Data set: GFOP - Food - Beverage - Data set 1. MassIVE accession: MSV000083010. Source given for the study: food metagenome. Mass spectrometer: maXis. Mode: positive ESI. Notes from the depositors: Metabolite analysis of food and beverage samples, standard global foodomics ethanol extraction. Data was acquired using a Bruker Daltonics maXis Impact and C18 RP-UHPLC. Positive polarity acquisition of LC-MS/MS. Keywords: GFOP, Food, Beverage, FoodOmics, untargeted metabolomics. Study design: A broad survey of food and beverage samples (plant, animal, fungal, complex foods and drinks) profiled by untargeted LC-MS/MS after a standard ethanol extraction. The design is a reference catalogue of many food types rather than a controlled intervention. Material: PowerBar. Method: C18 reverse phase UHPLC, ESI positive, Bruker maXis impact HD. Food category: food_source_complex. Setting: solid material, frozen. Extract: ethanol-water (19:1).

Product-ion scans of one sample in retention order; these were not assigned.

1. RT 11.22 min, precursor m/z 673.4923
• 117.0943 → 3
• 233.1243 → 3
• 309.2913 → 19
• 310.2917 → 4
• 320.3011 → 3
• 323.3035 → 15
• 670.6491 → 9
• 671.5049 → 14
• 671.6570 → 4
• 673.4904 → 100

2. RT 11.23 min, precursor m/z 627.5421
• 135.1210 → 13
• 153.1319 → 13
• 183.1800 → 30
• 227.1706 → 14
• 257.2186 → 29
• 409.3454 → 100
• 410.3482 → 27
• 427.3558 → 24
• 439.3932 → 72
• 440.3971 → 23

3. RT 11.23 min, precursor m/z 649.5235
• 209.1210 → 5
• 211.1368 → 5
• 427.3564 → 8
• 439.3935 → 10
• 447.3236 → 6
• 449.3392 → 17
• 450.3428 → 5
• 461.3765 → 5
• 647.5082 → 30
• 649.5238 → 100

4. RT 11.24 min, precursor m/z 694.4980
• 261.2296 → 2
• 263.2469 → 1
• 309.2898 → 4
• 335.2636 → 1
• 411.2845 → 4
• 412.2870 → 1
• 597.5082 → 13
• 598.5096 → 4
• 691.5325 → 1
• 694.4983 → 100

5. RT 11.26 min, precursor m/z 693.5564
• 121.1057 → 1
• 261.2314 → 1
• 309.2891 → 1
• 337.2856 → 1
• 411.2870 → 4
• 412.2897 → 1
• 597.5111 → 4
• 598.5115 → 1
• 651.5096 → 1
• 693.5558 → 100

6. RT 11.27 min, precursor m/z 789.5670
• 99.0847 → 1
• 157.1272 → 2
• 184.0804 → 3
• 185.0845 → 1
• 309.2887 → 4
• 310.2956 → 1
• 769.5532 → 1
• 787.0889 → 1
• 787.5752 → 1
• 789.5660 → 100

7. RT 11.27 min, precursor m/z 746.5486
• 184.0802 → 1
• 283.2786 → 2
• 309.2876 → 4
• 745.0256 → 2
• 746.5465 → 100

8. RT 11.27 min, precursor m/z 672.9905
• 309.2886 → 4
• 323.3071 → 11
• 672.9890 → 100

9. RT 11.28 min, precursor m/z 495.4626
• 81.0733 → 10
• 83.0884 → 5
• 85.1047 → 14
• 95.0900 → 27
• 97.1062 → 7
• 109.1070 → 15
• 123.1198 → 6
• 183.1800 → 26
• 239.2453 → 17
• 495.4634 → 100

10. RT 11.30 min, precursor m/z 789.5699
• 157.1283 → 3
• 309.2929 → 6
• 787.5619 → 4
• 789.5684 → 100

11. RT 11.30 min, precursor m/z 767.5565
• 184.0797 → 2
• 309.2942 → 3
• 310.2973 → 1
• 764.6085 → 1
• 765.5702 → 1
• 767.5543 → 100

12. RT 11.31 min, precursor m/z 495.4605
• 81.0736 → 10
• 85.1046 → 16
• 95.0882 → 33
• 109.1045 → 17
• 110.1092 → 6
• 123.1208 → 9
• 165.1695 → 8
• 183.1824 → 17
• 239.2495 → 8
• 495.4590 → 100

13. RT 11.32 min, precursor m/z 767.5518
• 157.1297 → 1
• 184.0795 → 3
• 309.2900 → 4
• 310.2932 → 1
• 764.6070 → 1
• 765.5591 → 1
• 767.5513 → 100

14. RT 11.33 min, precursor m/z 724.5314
• 309.2875 → 3
• 339.2593 → 1
• 577.4653 → 1
• 721.5134 → 1
• 721.5814 → 4
• 722.5309 → 1
• 722.5958 → 4
• 723.0266 → 1
• 724.5305 → 100

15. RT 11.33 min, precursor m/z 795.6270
• 117.0926 → 1
• 184.0801 → 9
• 309.2891 → 1
• 310.2939 → 1
• 792.0582 → 1
• 792.5673 → 2
• 793.0681 → 1
• 793.5793 → 2
• 795.6279 → 100

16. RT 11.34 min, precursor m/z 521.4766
• 93.0732 → 12
• 95.0886 → 24
• 97.1054 → 17
• 109.1049 → 25
• 121.1054 → 12
• 135.1190 → 13
• 149.1367 → 11
• 183.1803 → 27
• 265.2632 → 13
• 521.4769 → 100

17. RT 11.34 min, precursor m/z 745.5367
• 157.1286 → 1
• 227.2048 → 1
• 309.2891 → 2
• 310.2919 → 1
• 325.3264 → 1
• 743.5502 → 1
• 744.0360 → 1
• 745.5364 → 100

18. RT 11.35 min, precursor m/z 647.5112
• 123.1200 → 3
• 209.1240 → 20
• 425.3477 → 4
• 439.3978 → 8
• 447.3220 → 23
• 448.3248 → 6
• 644.4686 → 5
• 644.9814 → 4
• 645.4699 → 3
• 647.5114 → 100

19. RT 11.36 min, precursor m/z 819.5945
• 262.2619 → 15
• 280.2731 → 16
• 298.2869 → 9
• 618.6054 → 6
• 619.6055 → 6
• 636.6180 → 41
• 637.6212 → 23
• 654.6280 → 22
• 655.6298 → 15
• 819.5941 → 100

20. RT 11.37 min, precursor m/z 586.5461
• 306.2916 → 100
• 307.2943 → 19
• 324.3021 → 16
• 325.3072 → 5

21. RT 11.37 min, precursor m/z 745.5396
• 184.0817 → 3
• 309.2941 → 2
• 743.5659 → 2
• 745.5414 → 100

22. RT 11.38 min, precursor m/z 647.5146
• 183.1060 → 5
• 183.1827 → 5
• 265.1895 → 14
• 383.3281 → 5
• 393.3161 → 5
• 447.3268 → 8
• 467.4263 → 7
• 489.4148 → 7
• 645.5146 → 5
• 647.5141 → 100

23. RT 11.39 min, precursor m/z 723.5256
• 309.2882 → 4
• 599.5227 → 2
• 721.5131 → 2
• 723.5253 → 100

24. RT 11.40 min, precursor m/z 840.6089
• 184.0788 → 1
• 215.1743 → 1
• 309.2899 → 2
• 838.1152 → 2
• 838.6740 → 12
• 840.6053 → 100

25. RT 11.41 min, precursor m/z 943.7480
• 101.0645 → 2
• 277.2321 → 1
• 323.3075 → 1
• 324.3129 → 2
• 939.6941 → 1
• 940.7267 → 1
• 941.6726 → 4
• 941.7453 → 4
• 942.1689 → 1
• 943.7466 → 100

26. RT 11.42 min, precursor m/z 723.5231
• 99.0851 → 2
• 157.1254 → 1
• 309.2897 → 3
• 720.5768 → 1
• 720.8389 → 1
• 721.5078 → 1
• 723.5221 → 100

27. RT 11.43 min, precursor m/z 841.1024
• 157.1281 → 2
• 184.0787 → 3
• 309.2893 → 4
• 310.2911 → 1
• 599.5208 → 2
• 837.5862 → 2
• 838.6679 → 12
• 838.9235 → 2
• 839.0812 → 2
• 841.1014 → 100

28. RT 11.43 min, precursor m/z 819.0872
• 184.0769 → 2
• 262.2619 → 3
• 280.2730 → 2
• 309.2892 → 4
• 636.6159 → 10
• 637.6212 → 5
• 654.6287 → 6
• 655.6302 → 3
• 816.6011 → 2
• 819.0875 → 100

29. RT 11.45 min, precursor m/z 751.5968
• 117.0930 → 1
• 323.3063 → 1
• 469.3296 → 2
• 751.5966 → 100

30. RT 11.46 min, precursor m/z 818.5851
• 184.0812 → 3
• 262.2608 → 3
• 280.2730 → 6
• 309.2900 → 4
• 618.6061 → 3
• 636.6155 → 17
• 637.6215 → 7
• 654.6253 → 8
• 655.6316 → 4
• 818.5844 → 100
